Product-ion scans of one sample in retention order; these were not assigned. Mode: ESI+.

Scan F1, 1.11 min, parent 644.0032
(122.921,3)
(124.925,3)
(164.917,4)
(174.941,3)
(226.950,6)
(232.903,10)
(234.904,3)
(242.927,4)
(244.921,2)
(258.904,7)
(300.905,9)
(306.861,3)
(316.876,3)
(362.926,2)
(368.884,7)
(369.890,3)
(437.137,2)
(644.010,100)

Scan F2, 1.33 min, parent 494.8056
(106.952,5)
(122.923,100)
(174.935,7)
(180.903,5)
(190.912,17)
(191.018,5)
(206.884,8)
(223.016,5)
(242.928,9)
(258.896,11)

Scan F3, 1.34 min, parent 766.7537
(122.923,79)
(124.922,9)
(174.936,9)
(190.911,43)
(192.908,8)
(206.883,19)
(226.948,15)
(242.924,42)
(258.898,100)
(260.897,11)
(274.872,68)
(276.875,18)
(326.881,13)
(342.855,7)
(394.872,17)
(410.849,11)
(462.864,7)
(478.838,9)

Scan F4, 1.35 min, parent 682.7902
(122.924,79)
(124.922,20)
(135.975,7)
(174.935,19)
(190.914,40)
(192.907,12)
(206.886,7)
(207.000,6)
(226.949,11)
(242.925,40)
(244.921,6)
(258.898,100)
(260.895,14)
(274.874,23)
(276.871,13)
(332.841,9)
(394.875,9)
(622.024,12)

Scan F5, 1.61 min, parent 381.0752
(122.058,9)
(146.079,9)
(148.057,14)
(152.068,10)
(170.086,14)
(175.117,10)
(188.093,13)
(189.086,11)
(195.113,8)
(203.053,100)
(221.112,8)
(226.070,9)
(286.192,8)
(297.106,29)
(303.173,9)
(304.158,11)
(345.141,9)
(381.078,10)

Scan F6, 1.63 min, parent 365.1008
(102.057,3)
(125.073,1)
(129.097,2)
(152.060,2)
(167.081,2)
(185.036,1)
(189.058,2)
(203.051,24)
(203.101,2)
(204.053,2)
(217.087,2)
(272.172,2)
(285.123,1)
(291.126,1)
(302.124,1)
(331.106,1)
(347.096,2)
(365.106,100)

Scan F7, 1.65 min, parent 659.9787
(189.087,100)
(190.089,11)
(191.069,10)
(242.153,4)
(258.148,5)
(365.099,9)
(479.048,7)
(561.301,4)

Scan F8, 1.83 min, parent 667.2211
(127.039,24)
(145.048,39)
(152.056,11)
(163.063,17)
(227.097,6)
(314.100,6)
(325.112,8)
(366.685,6)
(368.041,8)
(380.088,5)
(396.002,5)
(465.161,6)
(477.995,7)
(539.991,9)
(558.025,10)
(622.028,100)
(623.025,18)
(624.035,7)

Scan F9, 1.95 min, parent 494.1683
(126.054,14)
(144.064,12)
(154.049,26)
(157.057,18)
(163.072,35)
(171.077,13)
(175.072,62)
(187.073,38)
(189.088,100)
(199.067,15)
(203.067,47)
(213.089,11)
(217.084,36)
(243.063,21)
(260.084,21)
(278.100,28)
(279.109,12)
(314.096,13)

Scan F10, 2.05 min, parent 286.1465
(110.070,9)
(137.054,6)
(139.049,11)
(175.123,15)
(181.097,87)
(186.126,8)
(208.106,10)
(209.095,72)
(225.091,8)
(226.128,10)
(227.103,100)
(228.103,9)
(251.115,8)
(255.108,7)
(269.117,7)
(270.121,7)
(272.136,11)
(286.148,87)

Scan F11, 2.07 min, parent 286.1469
(110.075,6)
(139.049,6)
(155.083,6)
(166.066,6)
(173.087,6)
(181.097,67)
(182.101,21)
(208.112,6)
(209.093,97)
(210.099,13)
(226.119,11)
(227.102,83)
(228.106,9)
(244.130,6)
(268.126,7)
(269.123,12)
(272.134,6)
(286.149,100)

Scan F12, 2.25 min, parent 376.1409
(97.028,7)
(110.070,10)
(115.037,32)
(115.090,8)
(125.023,13)
(130.087,14)
(133.050,100)
(134.052,12)
(145.090,10)
(158.090,10)
(179.060,21)
(187.143,7)
(203.098,9)
(231.093,9)
(242.121,9)
(245.112,8)
(265.986,7)
(294.996,9)

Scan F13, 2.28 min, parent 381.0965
(98.062,9)
(110.073,14)
(126.091,8)
(129.104,8)
(131.102,10)
(141.065,8)
(160.081,8)
(172.043,10)
(193.010,16)
(194.106,8)
(202.113,8)
(219.047,100)
(248.106,13)
(258.151,10)
(260.087,8)
(301.001,8)
(322.134,8)
(338.176,9)

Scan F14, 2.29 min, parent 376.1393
(98.059,12)
(115.038,22)
(125.019,9)
(129.101,20)
(133.048,100)
(134.056,7)
(145.051,6)
(157.116,7)
(159.080,7)
(166.022,8)
(174.081,8)
(179.053,11)
(195.076,7)
(228.067,8)
(258.151,7)
(260.127,9)
(276.122,7)
(356.153,7)

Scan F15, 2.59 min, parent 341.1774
(115.089,12)
(126.053,12)
(129.103,9)
(130.049,14)
(145.056,9)
(147.078,49)
(148.074,10)
(153.069,11)
(163.081,10)
(167.115,9)
(181.102,9)
(227.106,23)
(228.115,10)
(240.062,14)
(244.129,100)
(245.133,28)
(278.158,9)
(284.135,9)

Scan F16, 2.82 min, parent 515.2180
(130.067,6)
(130.095,8)
(155.043,17)
(172.074,12)
(175.074,6)
(197.093,6)
(205.078,16)
(269.115,9)
(283.151,7)
(294.128,7)
(311.141,12)
(326.134,13)
(329.158,9)
(344.152,12)
(386.179,19)
(456.172,9)
(461.488,8)
(515.223,100)

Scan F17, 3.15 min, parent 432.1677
(117.063,4)
(127.052,6)
(145.063,14)
(153.069,5)
(167.080,4)
(170.045,4)
(173.055,18)
(183.073,6)
(189.086,100)
(190.087,4)
(213.122,5)
(225.086,5)
(231.096,7)
(260.131,6)
(286.143,4)
(299.085,5)
(329.141,5)
(370.180,4)

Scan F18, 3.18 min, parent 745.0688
(112.050,100)
(112.074,5)
(125.069,7)
(145.052,9)
(213.009,6)
(229.130,6)
(266.254,6)
(309.121,8)
(324.059,40)
(325.075,11)
(325.110,11)
(367.215,6)
(425.128,7)
(503.243,7)
(541.077,6)
(564.066,6)
(631.125,6)
(647.110,9)

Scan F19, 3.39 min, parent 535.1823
(102.053,25)
(112.054,15)
(129.067,16)
(130.054,16)
(148.058,9)
(149.064,9)
(167.081,18)
(168.063,7)
(195.076,30)
(213.086,30)
(231.099,52)
(232.102,10)
(241.080,100)
(242.087,14)
(259.089,84)
(277.097,10)
(359.129,9)
(370.124,8)

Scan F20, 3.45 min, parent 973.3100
(127.038,27)
(145.049,86)
(146.052,16)
(147.038,9)
(156.075,9)
(163.060,85)
(181.069,12)
(182.067,8)
(226.148,13)
(289.084,9)
(302.092,8)
(325.111,100)
(326.114,16)
(362.172,9)
(395.165,9)
(531.530,10)
(613.206,9)
(780.070,9)

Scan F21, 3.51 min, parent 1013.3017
(145.049,18)
(163.068,11)
(226.154,6)
(252.097,6)
(325.110,32)
(326.114,24)
(362.164,8)
(517.176,6)
(537.224,6)
(538.203,6)
(557.160,11)
(571.076,6)
(574.086,8)
(583.561,6)
(601.068,6)
(617.078,5)
(623.067,5)
(1013.316,100)

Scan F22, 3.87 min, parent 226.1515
(125.070,57)
(126.075,4)
(136.113,4)
(154.073,40)
(155.076,6)
(181.133,14)
(209.128,100)
(210.130,18)

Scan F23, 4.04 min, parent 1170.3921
(145.054,22)
(163.061,17)
(174.036,5)
(178.072,6)
(243.092,5)
(272.081,5)
(296.063,4)
(325.113,100)
(326.122,19)
(487.179,15)
(566.752,6)
(618.871,4)
(622.759,5)
(654.172,6)
(659.080,5)
(729.637,7)
(783.551,5)
(807.524,5)

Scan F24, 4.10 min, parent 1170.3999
(127.034,6)
(145.052,13)
(163.060,23)
(165.066,4)
(253.084,5)
(271.075,5)
(301.116,4)
(325.113,100)
(326.092,5)
(326.121,7)
(346.065,5)
(487.164,26)
(488.178,4)
(555.846,5)
(618.290,5)
(779.193,4)
(806.661,4)
(819.384,5)

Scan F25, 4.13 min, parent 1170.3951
(145.051,11)
(163.059,14)
(289.087,5)
(325.112,100)
(326.118,12)
(327.114,6)
(487.167,13)
(488.177,5)

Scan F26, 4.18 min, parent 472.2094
(112.091,12)
(115.082,10)
(129.065,12)
(148.060,12)
(173.098,8)
(181.098,11)
(205.080,22)
(209.051,9)
(209.092,35)
(223.120,8)
(227.063,11)
(251.119,15)
(268.136,20)
(269.146,8)
(280.131,10)
(343.168,39)
(344.152,14)
(472.215,100)

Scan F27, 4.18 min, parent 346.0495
(109.056,5)
(127.041,6)
(129.120,6)
(135.030,14)
(136.033,6)
(136.066,8)
(152.056,100)
(153.044,17)
(165.051,8)
(170.077,5)
(175.123,6)
(182.984,6)
(187.104,14)
(197.136,5)
(266.114,5)
(267.880,7)
(280.130,5)
(284.142,7)

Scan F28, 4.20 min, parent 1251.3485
(145.048,7)
(163.059,19)
(196.957,4)
(289.092,12)
(325.111,100)
(326.113,12)
(487.166,17)
(488.168,5)
(649.215,7)
(663.771,5)

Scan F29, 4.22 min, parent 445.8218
(110.034,10)
(147.120,10)
(148.059,9)
(152.054,50)
(155.092,6)
(157.061,7)
(172.957,6)
(173.119,6)
(231.864,8)
(247.883,11)
(249.873,39)
(260.104,6)
(267.885,80)
(268.886,15)
(270.933,17)
(285.097,9)
(285.894,100)
(347.854,15)

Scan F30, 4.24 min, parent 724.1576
(98.984,5)
(136.941,6)
(145.051,7)
(163.063,10)
(196.964,11)
(261.042,7)
(270.928,10)
(325.114,21)
(332.885,21)
(350.895,86)
(366.747,4)
(368.912,8)
(427.810,8)
(430.861,100)
(432.171,5)
(432.868,5)
(448.874,8)
(487.166,6)

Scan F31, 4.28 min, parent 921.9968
(98.984,6)
(142.952,6)
(145.050,7)
(196.960,21)
(224.078,5)
(325.118,21)
(326.118,5)
(332.887,11)
(350.907,9)
(352.897,4)
(368.904,6)
(416.884,5)
(430.861,45)
(432.700,6)
(436.828,6)
(649.224,5)
(677.958,6)
(922.008,100)

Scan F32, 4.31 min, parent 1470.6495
(98.982,7)
(196.960,88)
(294.934,65)
(392.913,100)
(490.894,95)
(492.884,8)
(588.870,53)
(686.848,46)
(686.936,4)
(688.834,5)
(784.823,20)
(786.665,4)
(882.811,11)
(884.805,7)
(975.841,4)
(980.776,6)
(1176.740,4)

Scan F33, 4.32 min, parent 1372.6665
(98.984,4)
(196.960,69)
(294.937,96)
(392.914,100)
(393.926,5)
(394.908,5)
(490.891,67)
(491.929,4)
(588.865,66)
(686.840,27)
(688.851,5)
(784.824,17)
(882.804,7)

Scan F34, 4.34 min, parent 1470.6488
(98.983,6)
(196.960,85)
(198.968,4)
(294.937,100)
(392.913,88)
(394.920,8)
(490.890,61)
(588.867,72)
(686.849,26)
(784.823,23)
(882.799,12)
(980.802,8)

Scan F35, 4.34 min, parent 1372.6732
(196.962,61)
(294.938,100)
(392.918,90)
(490.894,58)
(492.898,6)
(588.871,39)
(686.847,30)
(784.808,12)

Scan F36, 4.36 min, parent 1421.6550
(98.983,11)
(196.961,90)
(294.938,100)
(392.913,80)
(490.892,38)
(491.910,5)
(588.871,44)
(686.845,29)
(688.842,5)
(784.822,27)
(882.811,14)
(1078.744,9)
(1176.734,5)

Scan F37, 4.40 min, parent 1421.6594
(98.981,4)
(196.960,100)
(294.939,70)
(296.940,5)
(392.915,56)
(490.895,46)
(588.874,34)
(686.846,30)
(687.847,5)
(739.761,5)
(784.831,15)
(882.813,12)
(980.753,7)
(980.827,5)
(1078.740,6)

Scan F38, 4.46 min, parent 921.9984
(98.985,5)
(145.057,6)
(165.062,4)
(196.966,8)
(218.938,4)
(261.034,4)
(325.114,10)
(332.915,4)
(350.889,13)
(368.917,4)
(430.829,5)
(430.865,57)
(434.820,4)
(448.865,7)
(527.735,6)
(530.163,4)
(565.963,6)
(922.012,100)

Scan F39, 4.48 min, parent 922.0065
(98.982,7)
(163.055,7)
(196.961,10)
(270.924,4)
(325.109,4)
(332.886,14)
(338.126,4)
(350.898,19)
(383.144,5)
(392.919,3)
(430.822,4)
(430.863,48)
(431.237,4)
(434.966,3)
(528.833,9)
(602.209,3)
(678.007,4)
(922.005,100)

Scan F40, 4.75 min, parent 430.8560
(127.090,7)
(129.104,7)
(136.931,27)
(154.941,26)
(169.054,7)
(171.077,7)
(172.955,24)
(190.964,34)
(200.076,7)
(234.907,39)
(252.918,53)
(270.930,100)
(287.156,8)
(288.937,14)
(315.200,8)
(330.188,7)
(332.887,11)
(429.147,7)

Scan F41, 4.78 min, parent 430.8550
(116.065,7)
(130.084,6)
(131.074,5)
(136.064,11)
(136.928,29)
(154.941,36)
(155.080,5)
(172.953,19)
(190.963,27)
(209.088,6)
(216.895,6)
(234.910,30)
(252.917,41)
(270.926,100)
(288.938,10)
(318.168,5)
(321.174,6)
(326.985,8)

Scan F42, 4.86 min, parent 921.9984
(163.066,4)
(196.958,9)
(288.932,4)
(332.889,5)
(347.866,5)
(350.897,11)
(365.852,4)
(430.861,17)
(443.856,4)
(445.824,17)
(498.862,4)
(525.844,4)
(529.077,4)
(530.651,4)
(627.303,4)
(629.902,4)
(677.210,4)
(922.011,100)

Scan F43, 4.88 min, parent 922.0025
(98.981,4)
(163.058,3)
(196.959,7)
(240.924,3)
(325.119,13)
(332.894,7)
(350.894,13)
(365.851,4)
(365.875,4)
(430.856,24)
(443.839,4)
(445.826,9)
(488.155,4)
(528.841,6)
(563.949,4)
(634.267,3)
(678.619,4)
(922.012,100)

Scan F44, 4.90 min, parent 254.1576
(98.060,14)
(122.097,4)
(125.070,10)
(166.134,5)
(167.118,48)
(168.116,5)
(194.129,41)
(195.113,100)
(196.115,11)
(220.105,5)
(254.161,16)

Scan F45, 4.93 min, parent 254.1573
(97.074,4)
(98.061,19)
(112.086,5)
(125.071,18)
(166.133,7)
(167.117,55)
(168.117,5)
(194.128,34)
(195.113,100)
(196.117,15)
(220.107,5)
(254.161,24)

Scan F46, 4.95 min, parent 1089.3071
(145.047,9)
(163.058,52)
(261.026,6)
(290.102,6)
(325.076,6)
(325.113,100)
(338.911,9)
(402.970,10)
(416.864,6)
(472.204,6)
(487.163,17)
(488.167,11)
(500.966,8)
(510.911,6)
(581.743,6)
(698.392,6)
(700.255,6)
(703.465,5)

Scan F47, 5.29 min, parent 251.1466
(98.058,9)
(110.071,100)
(115.046,9)
(131.123,5)
(138.063,6)
(161.102,5)
(166.072,6)
(167.062,6)
(167.114,25)
(178.131,32)
(184.956,5)
(190.147,6)
(195.115,31)
(209.094,5)
(223.156,15)
(232.982,6)
(234.130,5)
(237.131,5)

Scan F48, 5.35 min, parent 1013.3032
(145.047,86)
(146.053,36)
(163.063,95)
(187.102,45)
(244.095,34)
(283.014,74)
(303.061,34)
(308.050,35)
(325.113,100)
(326.111,88)
(332.188,39)
(344.229,42)
(391.816,34)
(486.261,51)
(572.239,51)
(601.384,42)
(661.135,47)
(841.036,36)

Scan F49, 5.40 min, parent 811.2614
(97.030,6)
(109.027,11)
(127.041,24)
(128.042,6)
(145.050,100)
(146.052,16)
(163.058,67)
(164.065,13)
(207.059,6)
(222.003,5)
(253.109,5)
(271.086,6)
(289.085,14)
(325.115,57)
(360.060,5)
(367.889,4)
(498.981,5)
(622.019,4)

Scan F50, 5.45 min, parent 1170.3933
(145.050,18)
(163.060,42)
(164.067,6)
(242.088,5)
(271.076,5)
(289.097,7)
(325.114,100)
(326.115,20)
(487.166,9)
(488.171,4)
(516.893,4)
(649.202,5)
(650.231,6)
(688.871,5)
(1152.766,4)

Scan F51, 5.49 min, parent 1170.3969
(145.049,10)
(163.061,24)
(243.018,6)
(289.095,5)
(291.096,5)
(325.112,100)
(326.119,13)
(487.165,20)
(488.179,6)

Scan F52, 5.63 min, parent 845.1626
(98.986,18)
(127.035,5)
(145.050,25)
(163.059,37)
(225.015,24)
(261.037,100)
(262.039,5)
(325.112,49)
(326.114,8)
(423.089,8)

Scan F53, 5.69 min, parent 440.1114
(97.028,27)
(98.983,100)
(109.029,16)
(115.035,4)
(116.989,4)
(127.038,36)
(145.050,73)
(162.081,6)
(163.063,9)
(182.033,7)
(191.038,10)
(225.012,12)
(255.041,6)
(261.037,12)
(263.057,12)
(316.989,12)
(342.142,7)
(344.085,13)

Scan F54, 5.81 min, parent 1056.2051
(98.984,7)
(145.049,9)
(163.061,15)
(225.018,7)
(261.036,82)
(262.043,7)
(325.112,100)
(326.117,12)
(423.090,67)
(424.092,9)
(487.168,31)
(488.165,8)
(521.066,15)
(585.140,8)
(649.219,18)
(747.198,29)
(748.196,7)
(845.173,14)

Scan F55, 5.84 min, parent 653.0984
(97.026,12)
(98.984,11)
(127.041,9)
(145.048,30)
(259.095,5)
(261.032,18)
(344.089,100)
(345.085,7)
(347.091,15)
(425.116,10)
(438.117,5)
(461.037,87)
(462.033,13)
(479.044,24)
(506.145,13)
(526.458,8)
(559.019,27)
(561.009,7)

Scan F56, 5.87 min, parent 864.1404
(98.983,5)
(145.047,7)
(163.059,17)
(225.014,8)
(261.036,65)
(325.111,45)
(326.114,5)
(344.086,12)
(347.094,100)
(348.097,9)
(423.089,19)
(445.071,52)
(461.038,8)
(487.167,6)
(506.138,15)
(555.126,6)
(559.015,6)
(785.139,11)

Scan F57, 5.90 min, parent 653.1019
(98.986,17)
(127.040,7)
(145.049,30)
(163.060,11)
(225.009,10)
(261.033,15)
(263.064,23)
(344.086,94)
(347.092,26)
(369.023,6)
(411.923,7)
(427.108,6)
(461.035,100)
(462.047,17)
(479.052,15)
(506.136,9)
(541.019,6)
(559.014,23)

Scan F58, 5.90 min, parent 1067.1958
(145.049,10)
(163.060,17)
(261.036,59)
(325.112,100)
(326.115,16)
(347.093,27)
(423.090,75)
(424.087,9)
(445.070,44)
(487.163,38)
(488.168,11)
(521.066,14)
(585.143,9)
(649.217,21)
(747.190,30)
(748.191,11)
(845.178,10)
(867.149,24)

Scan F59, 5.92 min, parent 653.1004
(98.983,10)
(116.032,4)
(145.048,7)
(225.013,5)
(261.040,16)
(334.923,4)
(344.087,52)
(345.123,4)
(346.094,5)
(347.095,15)
(461.038,100)
(462.041,10)
(463.032,6)
(479.040,11)
(506.140,18)
(541.002,8)
(559.016,28)
(623.085,5)

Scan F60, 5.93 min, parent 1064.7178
(145.050,13)
(163.059,13)
(261.037,91)
(325.113,100)
(347.098,24)
(423.089,77)
(424.096,11)
(445.072,49)
(487.163,40)
(488.165,10)
(521.071,12)
(585.141,11)
(649.218,15)
(747.192,30)
(748.206,11)
(769.174,9)
(845.170,19)
(867.150,23)

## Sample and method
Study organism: Colostethus panamansis
Acquired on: maXis
Extract: ethyl acetate
Setting: ventral skin
Medium: R2A broth
Dataset: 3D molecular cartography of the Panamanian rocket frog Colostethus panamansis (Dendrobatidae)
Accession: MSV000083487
